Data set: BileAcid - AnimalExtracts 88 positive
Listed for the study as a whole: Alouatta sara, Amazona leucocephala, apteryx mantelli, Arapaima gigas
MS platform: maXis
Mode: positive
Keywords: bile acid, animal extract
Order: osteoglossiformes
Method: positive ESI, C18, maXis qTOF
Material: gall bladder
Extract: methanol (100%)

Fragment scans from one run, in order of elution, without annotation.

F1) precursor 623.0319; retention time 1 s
331.954	9
393.972	17
413.977	11
415.973	13
455.987	13
475.994	18
477.990	34
540.006	89
558.017	28
623.032	100

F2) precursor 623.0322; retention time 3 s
393.971	20
413.977	12
415.972	12
455.987	18
475.994	19
477.989	38
540.006	97
541.008	12
558.018	33
623.033	100

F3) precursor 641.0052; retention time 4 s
540.004	11
582.013	10
602.021	100
603.030	25
641.007	14

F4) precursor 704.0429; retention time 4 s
582.014	8
602.024	20
602.757	3
644.012	100
645.010	16
646.005	3

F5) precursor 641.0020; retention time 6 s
602.018	100
603.033	37
641.003	45

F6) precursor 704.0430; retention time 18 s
198.856	5
383.113	4
457.946	5
602.023	22
619.998	5
622.038	5
644.013	100
645.015	15

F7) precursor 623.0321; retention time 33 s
393.971	20
413.977	12
415.972	13
455.987	18
475.994	20
477.989	36
540.006	92
541.007	11
558.017	31
623.032	100

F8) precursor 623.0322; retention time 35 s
393.970	16
413.978	15
415.973	10
455.988	18
475.994	20
477.989	34
540.006	96
541.011	10
558.017	28
623.032	100

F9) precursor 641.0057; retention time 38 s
540.009	10
602.026	100
622.036	16
637.989	13

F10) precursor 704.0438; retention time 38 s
298.871	5
401.901	5
582.025	5
602.026	27
622.025	13
644.012	100
645.020	19
685.984	5
694.979	5

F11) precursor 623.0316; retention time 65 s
393.971	19
413.976	11
415.972	12
455.989	18
475.993	21
477.990	37
540.007	86
541.009	10
558.017	28
623.032	100

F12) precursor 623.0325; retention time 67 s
393.971	19
413.977	11
415.973	11
455.987	18
475.993	19
477.990	34
540.006	98
541.009	12
558.017	30
623.032	100

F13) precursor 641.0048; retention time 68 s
518.002	15
539.997	12
602.023	100
603.030	21
640.998	14

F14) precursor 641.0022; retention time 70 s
455.980	8
517.995	7
542.010	9
582.008	8
602.024	100
603.022	14

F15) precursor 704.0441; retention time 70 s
582.012	6
602.014	26
622.035	6
644.010	100
645.015	15
658.014	4
685.974	7

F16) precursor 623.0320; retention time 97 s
393.971	20
413.978	12
415.975	10
455.989	16
475.994	18
477.990	33
540.008	89
541.011	12
558.018	30
623.033	100

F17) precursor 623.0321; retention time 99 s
393.971	18
413.977	10
415.972	12
455.988	16
475.993	18
477.990	35
540.007	89
541.008	11
558.017	32
623.033	100

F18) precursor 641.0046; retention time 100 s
397.914	7
540.015	9
602.024	100
603.026	12

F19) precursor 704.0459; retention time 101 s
582.007	7
602.023	32
610.915	6
644.012	100
645.000	18
645.045	13
685.986	6

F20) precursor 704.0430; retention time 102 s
602.019	16
622.058	7
635.967	4
644.012	100
645.013	7
646.010	5
685.976	9

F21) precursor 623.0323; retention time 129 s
393.970	19
413.977	14
415.973	12
455.989	17
475.993	20
477.989	36
540.006	100
541.009	11
558.017	30
623.032	100

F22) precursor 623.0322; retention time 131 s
393.972	21
413.978	13
415.972	12
455.986	17
475.993	20
477.989	35
540.007	93
541.009	11
558.017	31
623.032	100

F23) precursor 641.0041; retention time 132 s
538.002	10
550.114	9
582.005	15
602.021	100
603.025	33
604.031	13
622.035	10

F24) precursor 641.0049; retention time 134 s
317.987	10
399.902	10
477.998	9
540.003	11
575.740	11
582.006	13
602.024	100
603.037	29
604.003	11
641.000	29

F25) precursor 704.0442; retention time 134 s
475.996	5
602.025	28
644.011	100
645.035	13
646.026	7

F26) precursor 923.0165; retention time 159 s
301.073	100
302.077	20
303.072	8
644.004	4
923.013	38

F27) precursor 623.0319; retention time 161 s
331.954	12
393.971	19
413.977	14
415.973	15
455.987	18
475.993	24
477.990	37
540.006	97
558.017	31
623.031	100

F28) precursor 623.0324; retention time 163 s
393.970	15
413.977	13
415.973	11
455.987	17
475.993	23
477.990	33
540.006	95
541.009	12
558.016	29
623.032	100

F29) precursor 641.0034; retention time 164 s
478.979	5
512.826	4
517.998	5
538.040	5
582.011	7
602.020	100
603.025	11
622.028	5
637.967	6
641.006	9

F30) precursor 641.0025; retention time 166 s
327.089	6
444.874	6
477.990	6
518.019	6
540.006	8
562.011	9
582.019	9
602.022	100
603.029	15
604.037	9

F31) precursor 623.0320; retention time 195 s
393.971	19
413.978	13
415.972	15
455.988	16
475.993	23
477.988	36
540.006	100
541.008	13
558.017	34
623.031	100

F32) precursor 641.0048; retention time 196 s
162.054	8
382.825	7
393.965	7
455.986	8
540.002	9
551.003	7
602.016	100
603.035	16
619.964	7
637.990	7

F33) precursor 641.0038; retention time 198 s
366.142	7
540.010	7
582.022	16
602.022	100
603.038	18
641.001	20

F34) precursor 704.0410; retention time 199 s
388.190	5
602.022	16
622.046	6
644.014	100
645.024	12

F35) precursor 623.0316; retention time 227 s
393.971	18
413.977	13
415.973	12
455.987	17
475.993	19
477.989	35
540.006	97
541.010	10
558.016	31
623.031	100

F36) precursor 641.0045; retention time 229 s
392.958	7
417.869	8
542.255	9
544.990	9
582.027	21
602.021	100
603.017	23
632.019	12
641.004	14

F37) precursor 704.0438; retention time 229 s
224.102	5
582.010	6
602.025	10
622.027	7
644.013	100
695.945	5

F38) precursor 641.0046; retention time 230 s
478.016	8
499.112	8
537.779	8
562.005	11
582.004	9
602.019	100
603.018	24
613.877	9
617.983	10
622.042	8

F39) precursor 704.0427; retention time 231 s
184.072	5
602.018	11
622.019	5
644.013	100
645.012	15
685.969	6

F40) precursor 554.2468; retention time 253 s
148.005	4
484.249	2
500.214	2
502.260	3
516.187	1
518.223	4
536.235	12
537.240	5
538.241	1
554.246	100

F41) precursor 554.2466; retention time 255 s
148.005	6
184.074	3
395.247	3
475.338	9
500.212	7
503.259	5
518.227	4
536.233	19
537.236	5
554.246	100

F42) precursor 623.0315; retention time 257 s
393.970	21
413.976	14
415.973	13
455.987	19
475.994	21
477.989	38
540.006	100
541.008	11
558.017	33
623.032	96

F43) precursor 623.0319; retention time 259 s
331.953	12
393.970	19
413.977	16
415.974	13
455.987	19
475.993	23
477.990	34
540.006	100
558.015	30
623.032	96

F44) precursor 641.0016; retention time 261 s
169.994	36
321.965	17
335.023	21
582.021	18
587.244	52
602.026	100
603.009	29
641.000	45

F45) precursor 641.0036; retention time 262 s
139.073	8
544.848	9
561.015	8
582.015	10
602.023	100
622.028	10

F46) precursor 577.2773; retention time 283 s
142.939	13
255.204	2
381.320	3
453.296	3
457.331	3
475.338	4
538.258	2
561.303	2
575.265	2
577.280	100

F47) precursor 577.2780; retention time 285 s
148.004	100
379.303	20
455.312	67
504.314	71
505.319	32
526.295	95
527.295	17
544.306	46
562.312	20
577.281	21

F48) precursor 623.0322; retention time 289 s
393.970	22
413.978	15
415.973	13
455.988	16
475.995	21
477.990	36
540.006	100
541.009	12
558.017	30
623.032	92

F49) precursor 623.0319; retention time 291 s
331.954	12
393.971	22
413.976	14
415.971	12
455.988	18
475.993	22
477.989	38
540.006	100
558.016	35
623.032	100

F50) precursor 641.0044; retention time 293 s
147.999	11
197.110	11
310.989	11
602.022	100
603.022	25
631.010	11
641.008	24

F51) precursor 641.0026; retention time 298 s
216.938	12
472.314	9
546.220	13
548.216	12
582.030	11
585.247	11
602.020	100
603.023	14
619.252	14
639.343	11

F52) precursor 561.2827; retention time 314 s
105.069	2
142.939	57
159.117	4
160.947	4
290.015	2
365.351	2
441.328	4
442.331	4
542.256	2
561.284	100

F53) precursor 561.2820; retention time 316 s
142.938	100
148.004	9
185.141	4
244.104	4
365.332	4
441.337	4
526.303	4
528.306	6
529.320	5
561.280	84

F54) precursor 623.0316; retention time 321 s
393.971	21
413.979	12
415.973	13
455.987	15
475.993	17
477.989	33
540.006	90
541.009	11
558.017	28
623.032	100

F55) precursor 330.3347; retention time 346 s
95.089	5
179.067	5
181.059	6
207.118	5
268.297	5
312.323	10
330.333	100

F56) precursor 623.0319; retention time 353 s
393.970	20
413.979	13
415.972	14
455.988	19
475.994	24
477.990	39
540.007	100
541.009	12
558.017	33
623.034	96

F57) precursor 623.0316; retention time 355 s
393.972	23
413.977	17
415.974	13
455.986	19
475.993	23
477.989	37
540.008	100
541.010	12
558.017	33
623.032	94

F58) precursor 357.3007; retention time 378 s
95.088	54
101.045	34
106.086	53
149.133	29
163.083	36
181.061	29
239.121	30
266.258	30
340.353	100
355.254	30

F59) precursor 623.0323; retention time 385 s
393.971	20
413.977	14
415.973	13
455.988	17
475.993	22
477.989	38
540.006	89
541.010	12
558.017	32
623.033	100

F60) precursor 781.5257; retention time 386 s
137.060	3
184.074	4
189.015	2
303.084	2
675.148	2
781.527	100
